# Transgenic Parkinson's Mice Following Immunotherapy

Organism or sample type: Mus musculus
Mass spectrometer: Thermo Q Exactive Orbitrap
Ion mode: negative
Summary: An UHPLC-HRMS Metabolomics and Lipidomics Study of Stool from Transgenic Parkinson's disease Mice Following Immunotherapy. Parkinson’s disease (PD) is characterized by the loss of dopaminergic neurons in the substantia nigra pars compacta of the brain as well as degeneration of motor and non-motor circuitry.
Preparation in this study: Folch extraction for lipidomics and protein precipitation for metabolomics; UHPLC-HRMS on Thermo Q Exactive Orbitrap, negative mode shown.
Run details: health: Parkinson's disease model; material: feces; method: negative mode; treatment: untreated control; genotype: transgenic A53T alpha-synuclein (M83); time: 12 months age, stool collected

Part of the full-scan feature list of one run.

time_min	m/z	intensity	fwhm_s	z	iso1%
7.97	685.108	1.4e4	5	-	-
7.97	577.134	1.4e4	6	-	-
7.98	762.574	3.1e4	5	1	44
7.98	559.472	2.0e4	4	-	-
7.98	698.034	1.8e4	19	-	-
7.98	621.118	1.8e4	9	-	-
7.98	535.087	1.5e4	8	-	-
7.98	559.124	1.5e4	6	-	-
7.98	607.164	1.4e4	5	-	-
7.98	632.108	1.3e4	6	-	-
7.98	700.190	1.3e4	10	-	-
7.98	609.164	1.3e4	4	-	-
7.98	703.024	1.3e4	10	-	-
7.98	339.233	1.3e4	7	-	-
7.98	715.201	1.3e4	13	-	-
7.99	808.535	6.5e4	6	1	43
7.99	690.107	1.6e4	15	-	-
7.99	667.002	1.6e4	44	-	-
7.99	711.108	1.3e4	7	-	-
7.99	776.815	1.3e4	10	-	-
7.99	747.519	5.0e4	6	1	47
7.99	636.483	2.5e4	5	-	-
7.99	575.136	1.8e4	10	-	-
7.99	568.494	1.7e4	3	-	-
7.99	631.040	1.6e4	12	-	-
7.99	533.089	1.5e4	13	-	-
7.99	665.160	1.5e4	8	-	-
8.00	248.917	4.1e4	6	-	-
8.00	384.853	3.0e4	5	-	-
8.00	520.780	2.4e4	5	-	-
8.00	773.533	2.2e4	9	-	-
8.00	657.075	2.0e4	11	-	-
8.00	718.540	1.7e4	4	-	-
8.00	671.091	1.6e4	5	-	-
8.00	628.114	1.4e4	5	-	-
8.00	262.075	1.4e4	10	-	-
8.00	736.149	1.4e4	14	-	-
8.00	248.906	1.3e4	3	-	-
8.00	730.060	1.3e4	18	-	-
8.00	673.090	1.3e4	6	-	-
